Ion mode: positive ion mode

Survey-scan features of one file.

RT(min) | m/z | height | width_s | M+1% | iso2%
1.94 | 158.117 | 2.0e5 | 32 | - | -
1.94 | 170.117 | 1.9e5 | 30 | - | -
1.97 | 322.186 | 5.9e5 | 12 | - | -
1.97 | 177.091 | 5.6e5 | 12 | - | -
1.97 | 360.274 | 5.4e5 | 5 | - | -
1.97 | 308.170 | 4.9e5 | 16 | - | -
1.97 | 358.258 | 4.3e5 | 5 | - | -
1.97 | 207.102 | 4.0e5 | 22 | - | -
1.97 | 275.149 | 3.1e5 | 12 | - | -
1.97 | 261.153 | 3.0e5 | 17 | - | -
1.97 | 226.144 | 2.5e5 | 15 | - | -
1.97 | 257.102 | 2.3e5 | 12 | - | -
1.97 | 163.075 | 2.3e5 | 14 | - | -
1.97 | 192.159 | 1.9e5 | 16 | - | -
2.00 | 228.123 | 7.4e5 | 23 | - | -
2.00 | 211.096 | 6.0e5 | 16 | - | -
2.00 | 217.107 | 5.9e5 | 14 | - | -
2.00 | 195.123 | 5.3e5 | 56 | - | -
2.00 | 244.118 | 4.2e5 | 18 | - | -
2.00 | 247.166 | 4.0e5 | 5 | - | -
2.00 | 262.128 | 3.5e5 | 27 | - | -
2.00 | 193.086 | 2.3e5 | 14 | - | -
2.00 | 336.165 | 1.9e5 | 18 | - | -
2.00 | 256.118 | 1.8e5 | 18 | - | -
2.00 | 187.096 | 1.7e5 | 27 | - | -
2.00 | 254.138 | 1.4e5 | 18 | - | -
2.02 | 188.128 | 5.6e5 | 32 | - | -
2.02 | 215.091 | 5.0e5 | 27 | - | -
2.02 | 216.123 | 4.8e5 | 36 | - | -
2.02 | 308.091 | 4.4e5 | 14 | - | -
2.02 | 232.118 | 3.9e5 | 32 | - | -
2.02 | 84.396 | 3.6e5 | 12 | - | -
2.02 | 197.081 | 2.9e5 | 27 | - | -
2.02 | 520.232 | 2.8e5 | 7 | - | -
2.02 | 210.112 | 1.7e5 | 44 | - | -
2.05 | 237.069 | 2.4e5 | 14 | - | -
2.05 | 196.097 | 2.3e5 | 22 | - | -
2.05 | 208.064 | 2.2e5 | 20 | - | -
2.08 | 703.574 | 6.1e5 | 63 | 41 | -
2.08 | 446.195 | 4.5e5 | 11 | - | -
